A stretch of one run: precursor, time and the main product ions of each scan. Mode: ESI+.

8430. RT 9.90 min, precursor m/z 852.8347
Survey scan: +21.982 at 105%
m/z 201.1016/14;202.8372/14;205.9555/14;210.2127/27;243.7514/27;269.2357/14;270.8038/14;272.0448/14;274.1234/14;276.3079/14;276.6935/14;288.9807/14;289.2747/14;289.9755/14;356.9202/27;357.8793/27;391.7336/27;426.4963/14;428.0650/14;460.7495/27;551.5461/54;552.5236/27;579.5580/100;693.0129/27;720.8042/27;730.5565/27;840.3757/27;852.8352/41

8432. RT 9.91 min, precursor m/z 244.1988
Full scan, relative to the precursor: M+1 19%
m/z 55.0562/100;57.0702/78;67.0576/61;69.0738/61;71.0879/61;81.0743/61;83.0847/100;86.0636/61;91.0557/61;93.0716/100;93.9210/39;95.0877/100;97.1046/78;101.9511/39;106.0803/39;106.8851/39;107.0901/39;108.0317/39;111.0839/78;112.0607/39;113.0582/39;119.0869/39;120.8988/61;121.1013/61;125.1086/39;135.0820/61;136.0884/61;149.1388/61

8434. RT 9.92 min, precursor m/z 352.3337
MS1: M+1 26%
m/z 81.0718/67;95.0932/100;135.0232/67;142.1634/67;149.0257/33;151.1174/33;152.0968/33;152.9960/33;157.1136/33;158.9935/33;159.9021/33;161.0557/33;162.2064/33;164.9817/33;169.0847/33;203.9958/33;212.9582/33;214.0650/33;215.8040/33;217.1853/33;217.8444/67;218.0228/33;224.1474/67;225.8360/67;226.0937/67;323.3702/67;334.1897/67;340.7342/67

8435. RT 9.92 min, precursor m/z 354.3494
m/z 67.0530/13;69.0703/13;70.0608/13;78.9873/13;95.0864/13;106.9738/13;113.0762/13;136.9916/13;155.1433/7;159.9856/7;161.0094/7;162.0596/7;169.9814/7;188.0090/7;190.0901/7;197.0289/7;198.1115/7;198.8361/7;222.8196/13;245.0544/13;285.9096/100;301.1057/13;312.9300/13;313.9177/20;317.1881/13;331.9148/13;340.9288/20;341.9208/33

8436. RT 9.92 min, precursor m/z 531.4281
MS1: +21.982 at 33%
m/z 57.0745/8;62.0917/8;71.0868/15;73.0313/15;85.1029/15;97.1032/11;105.0047/100;111.1195/11;123.0158/19;169.1999/8;183.0284/4;184.0584/4;198.2381/8;241.0231/4;241.2261/4;242.2881/4;244.9576/4;246.0079/4;246.2042/4;246.8286/4;272.8475/8;273.1982/8;291.2190/8;303.8432/8;345.2265/19;363.0719/8;401.0314/8;449.9359/8

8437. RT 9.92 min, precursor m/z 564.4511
m/z 89.0593/100;120.9993/67;133.0869/67;164.9312/67;193.0272/67;201.8397/33;203.7630/33;288.1501/67;289.1959/67;296.2239/67;325.2177/33;328.3119/33;329.0610/33;329.3517/33;334.0176/33;334.2719/33;335.8901/33;337.1276/33;337.3030/33;338.6879/33;339.3271/33;342.3887/33;342.9298/100;345.7097/33;351.3401/33;356.9814/67;420.0748/67;456.5511/67

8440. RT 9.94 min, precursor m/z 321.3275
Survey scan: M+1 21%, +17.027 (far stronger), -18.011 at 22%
m/z 51.9055/39;55.0562/61;57.0702/78;69.0750/61;71.0903/39;80.0639/39;81.0717/61;83.0872/61;85.0614/39;93.9387/39;94.9178/39;95.0877/39;97.1004/39;123.0750/39;123.8573/39;127.8285/39;132.0157/39;132.9572/39;145.8737/39;147.0915/39;149.0324/100;155.0733/39;168.0811/39;172.0654/39;184.7817/39;189.1823/39;208.0117/39;219.8798/39

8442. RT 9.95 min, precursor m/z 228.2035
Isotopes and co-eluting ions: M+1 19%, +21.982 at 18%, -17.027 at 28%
m/z 43.0194/9;55.0542/41;55.9157/9;57.0734/9;66.9069/9;67.0564/59;69.0703/42;71.0512/9;79.0535/14;81.0705/62;83.0860/31;86.9957/9;91.0571/9;93.0744/14;95.0904/100;97.0686/14;105.0724/9;107.0930/9;109.1065/46;111.0810/9;119.0899/14;123.1186/9;133.1031/9;146.8666/9;169.8750/9;174.1679/9;189.1147/9;192.0891/9

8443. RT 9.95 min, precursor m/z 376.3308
m/z 40.9794/100;72.9928/100;74.0617/100;95.0192/100;136.0638/100;162.8764/100;203.7950/100;226.0112/100;253.9893/50;254.1125/50;255.9416/50;256.3150/50;256.9949/50;258.3191/50;258.8705/50;259.1352/50;260.2608/50;261.1730/100;279.1183/100;300.3622/100;309.3354/100;316.3126/100;318.8094/100;339.2519/100;360.9726/100;361.9853/100;362.9191/100;365.3649/100

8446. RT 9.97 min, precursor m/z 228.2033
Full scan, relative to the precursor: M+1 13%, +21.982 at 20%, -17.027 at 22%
m/z 43.0554/5;55.0552/38;57.0320/5;67.0565/70;69.0715/25;70.0644/5;79.0586/9;81.0705/44;83.0873/27;85.0679/5;88.0766/3;91.0558/10;93.0731/11;95.0864/100;97.1046/12;101.0620/3;102.0917/3;105.0724/7;107.0887/5;109.1080/41;109.8580/3;111.0899/3;112.0489/3;119.0885/5;123.1249/5;131.0922/5;137.1002/5;216.0498/5

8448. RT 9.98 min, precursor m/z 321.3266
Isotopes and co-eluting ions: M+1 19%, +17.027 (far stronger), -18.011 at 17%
m/z 67.0553/100;81.0744/100;83.0848/100;95.0522/100;96.9496/100;97.1005/100;133.1064/52;134.8943/52;136.9275/52;139.0439/52;140.1348/52;144.9113/52;148.0922/52;149.0291/100;150.1481/52;151.1901/52;154.8092/52;156.0076/52;156.8742/52;158.8713/52;159.0379/52;160.0746/52;160.8971/52;163.0470/52;168.2161/52;168.9587/100;169.1433/52;280.9365/100

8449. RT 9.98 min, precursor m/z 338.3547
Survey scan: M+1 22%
m/z 43.0554/17;55.0552/47;57.0703/81;67.0553/36;69.0704/93;71.0856/50;79.0548/19;81.0706/58;83.0873/100;85.1029/30;86.0624/17;93.0717/33;95.0878/66;97.1033/98;100.0769/40;107.0888/32;109.1037/45;111.1196/47;114.0947/34;121.1030/47;123.1187/21;125.0993/22;135.1196/57;139.1135/18;142.1232/31;149.1373/23;303.3169/22;338.3571/25

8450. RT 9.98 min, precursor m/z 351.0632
m/z 59.0599/40;60.0447/40;71.0927/40;98.9888/40;101.0705/79;114.1563/40;121.1061/40;123.1218/40;135.1229/40;148.0870/40;149.0309/21;150.0207/21;152.0709/40;153.0099/21;153.9745/21;155.0874/21;178.2066/40;180.1819/21;181.0735/21;182.0942/21;259.7217/40;263.9218/40;309.1602/40;310.0381/40;310.2014/40;315.1716/40;333.1810/100;347.2979/40

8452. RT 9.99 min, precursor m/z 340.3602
m/z 44.0487/56;46.0645/27;57.0713/44;67.0530/27;69.0715/44;71.0892/44;78.9886/27;81.0731/27;83.0873/34;84.0895/56;90.0608/100;95.0919/27;96.0908/27;97.1005/56;98.1071/17;99.0826/17;100.0895/17;101.0846/17;102.0932/17;109.1051/27;110.1101/27;115.0952/27;121.1076/34;123.1063/27;135.1229/34;143.1269/27;223.9877/61;250.9971/44

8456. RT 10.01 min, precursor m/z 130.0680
m/z 40.9192/2;41.0379/21;42.0351/4;43.0203/6;44.0170/8;46.0311/4;51.0263/2;51.9936/2;52.9996/2;55.0177/2;56.0514/23;57.0724/4;57.9795/4;67.0553/4;70.0667/18;71.0512/4;77.0422/23;83.0617/2;84.0444/38;85.0692/4;86.0572/2;86.8726/4;96.0467/4;97.9206/4;98.8728/4;103.0553/15;116.0394/4;130.0692/100

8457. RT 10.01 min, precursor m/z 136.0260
m/z 65.0395/12;67.0300/10;77.0398/3;91.0571/8;92.0252/20;94.0395/10;109.0126/22;119.0378/100;136.0245/30

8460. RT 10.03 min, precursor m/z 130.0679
m/z 40.9209/2;41.0397/15;43.0175/3;44.0160/4;46.0644/2;48.0435/2;51.0253/2;53.0405/3;55.0187/2;56.0492/24;57.0713/7;58.0319/2;60.0468/2;64.9726/2;67.0564/3;68.0509/2;70.0655/18;71.0535/2;72.0462/2;74.0992/2;76.9028/2;77.0409/18;78.9673/2;80.0651/2;84.0482/29;103.0581/27;128.0510/5;130.0690/100

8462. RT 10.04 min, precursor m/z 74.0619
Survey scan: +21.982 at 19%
m/z 41.0271/19;42.0369/75;43.0213/64;44.0515/19;46.0654/100;47.0522/7;48.5592/7;49.6137/7;50.2114/7;50.4208/7;51.5709/7;52.5514/7;53.0150/7;53.8110/7;54.5434/7;54.6919/7;55.7697/7;56.0503/43;57.0342/13;57.2711/7;58.0308/54;58.4459/7;58.6018/7;59.0383/13;60.5073/13;60.7557/7;61.1760/7;74.0606/32

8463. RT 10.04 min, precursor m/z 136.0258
m/z 65.0395/13;67.0300/7;77.0410/6;91.0558/9;92.0279/16;94.0423/9;109.0126/29;119.0378/100;136.0245/49

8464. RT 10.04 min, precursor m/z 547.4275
m/z 65.0429/66;88.9797/66;107.8478/66;119.0394/100;232.0279/34;238.2645/34;243.0981/34;245.7655/34;252.0000/34;257.2542/34;258.7734/34;258.8933/34;259.1149/34;259.2462/34;265.7925/34;266.0469/34;266.7924/34;281.0565/34;282.7956/34;286.2138/34;286.9323/34;305.1454/100;333.8070/66;467.8783/66;505.7315/66;521.6797/66;529.0790/66;547.4285/66

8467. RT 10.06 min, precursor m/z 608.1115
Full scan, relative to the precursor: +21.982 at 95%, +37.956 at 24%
m/z 88.9797/11;97.0326/7;97.9804/7;102.9369/7;138.0612/25;144.0784/7;168.0684/25;178.9765/7;186.0812/24;204.0922/100;206.2360/7;213.9232/7;252.1918/7;273.0913/7;288.7229/7;290.3466/7;309.1428/7;309.2935/14;311.9959/7;312.1300/7;340.9314/11;350.7661/7;388.6911/7;391.2277/7;535.8892/18;562.9119/22;563.9094/30;571.8499/11

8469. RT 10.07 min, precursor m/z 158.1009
m/z 41.0397/29;42.0333/10;43.0213/10;44.0487/10;46.0301/71;55.0552/10;56.0535/10;57.0713/53;60.0446/10;69.0703/15;70.0655/24;72.0868/15;74.0763/10;79.0548/10;86.0976/10;95.0946/10;98.0973/10;99.0601/10;101.0648/10;102.0931/10;112.1158/10;113.0612/15;115.0605/15;116.0636/10;120.0458/10;130.0692/15;143.0747/30;158.1034/100

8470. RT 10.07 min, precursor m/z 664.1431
m/z 136.0638/32;187.8992/8;232.0900/29;275.1133/8;312.9723/8;316.6902/8;326.1129/8;348.0943/13;361.8250/8;384.3753/8;394.1519/8;396.0235/8;411.4409/8;428.0507/88;432.2830/8;444.1209/13;454.4366/8;454.7542/8;462.6854/8;495.2963/17;496.2945/13;524.0707/81;542.0949/34;551.3583/24;552.3553/60;607.3909/21;608.4269/100;664.1520/17

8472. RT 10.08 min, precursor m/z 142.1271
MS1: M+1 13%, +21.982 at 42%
m/z 42.0342/28;43.0213/10;44.0496/100;46.9366/10;55.0594/10;58.0480/10;60.0468/10;70.0691/10;72.0832/10;82.0516/10;83.0284/10;87.0063/10;91.0505/5;92.0954/5;93.0134/10;93.1260/5;94.1241/5;94.9302/5;95.0384/5;96.0826/10;96.9939/10;98.0041/10;100.0558/10;102.0718/5;102.8813/5;108.1267/10;115.0575/10;128.9640/10

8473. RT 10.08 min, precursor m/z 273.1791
m/z 46.0693/25;50.0791/12;75.0264/100;76.0267/37;81.0705/25;112.1039/25;118.0800/25;126.0852/12;126.8438/12;127.0385/12;127.8810/12;128.0973/25;128.9512/12;129.0838/12;134.0631/25;143.0664/25;147.0865/12;151.1382/12;171.1267/25;175.0761/37;193.0956/25;197.0132/25;211.1798/25;222.0840/25;231.1660/25;238.0542/25;267.7437/25;273.1774/37

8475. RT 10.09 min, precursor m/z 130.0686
m/z 41.0397/10;41.9805/2;43.0572/2;44.0515/2;46.0702/2;50.0165/4;53.0345/2;55.0552/4;56.0503/8;57.0363/4;58.0673/4;58.9779/2;60.0773/2;61.0134/2;66.0978/2;67.0576/2;68.0510/4;70.0667/10;71.0347/2;72.0486/4;73.0554/2;74.0932/2;77.0398/20;84.0470/20;103.0596/23;105.0465/4;128.0527/8;130.0708/100

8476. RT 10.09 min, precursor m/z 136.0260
m/z 55.0302/3;65.0406/12;67.0312/9;77.0398/15;82.0415/6;91.0585/10;92.0253/14;93.0595/2;94.0396/7;109.0127/47;119.0394/100;120.0844/3;136.0278/71

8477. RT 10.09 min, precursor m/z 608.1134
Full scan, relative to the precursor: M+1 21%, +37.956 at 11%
m/z 85.8761/17;138.0530/17;144.0649/17;168.0684/26;186.0831/34;204.0943/100;267.0175/9;268.8118/9;269.1483/9;270.1638/9;276.8083/9;281.7898/9;282.0565/9;283.1432/9;288.7588/9;292.9508/9;298.8737/9;301.1692/9;302.8642/9;304.1373/9;305.7595/9;309.2838/17;444.7937/17;464.8102/17;535.9154/17;562.9088/26;563.9162/26;608.1083/17

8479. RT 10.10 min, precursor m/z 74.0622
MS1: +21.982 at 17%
m/z 40.0562/4;41.0298/7;41.9122/7;42.0342/72;42.7010/7;43.0203/100;44.0505/25;46.0673/53;46.7230/4;46.9808/4;47.1100/4;47.6478/4;48.3762/4;50.0751/4;50.4886/4;50.7556/4;51.2404/4;51.9470/4;52.1934/4;53.0150/4;56.0513/33;57.0352/11;58.0308/41;59.0383/14;60.0468/11;67.9617/7;71.0690/7;74.0629/22

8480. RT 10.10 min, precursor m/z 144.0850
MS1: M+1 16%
m/z 42.0360/9;43.0544/9;44.0505/9;45.0344/5;47.0290/5;50.9069/5;52.9311/9;54.9489/5;55.0583/5;56.0524/9;57.0352/9;58.0672/5;70.0631/9;79.0522/9;81.0730/5;84.0469/5;85.0432/5;86.0675/5;88.0752/9;90.0887/5;91.0611/5;103.0581/24;113.0373/9;115.0559/14;117.0817/9;128.0590/9;142.0711/9;144.0833/100

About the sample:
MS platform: ABI Sciex 6600 TripleTOF
Study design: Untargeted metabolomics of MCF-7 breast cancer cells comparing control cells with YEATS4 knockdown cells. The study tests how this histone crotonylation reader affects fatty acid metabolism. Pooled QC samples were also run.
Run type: pooled QC
Sample: treatment: quality control; material: Breast cancer cells; chromatography: Reversed phase; ACQUITY UPLC BEH Amide (100 x 2.1mm,1.7um)
Data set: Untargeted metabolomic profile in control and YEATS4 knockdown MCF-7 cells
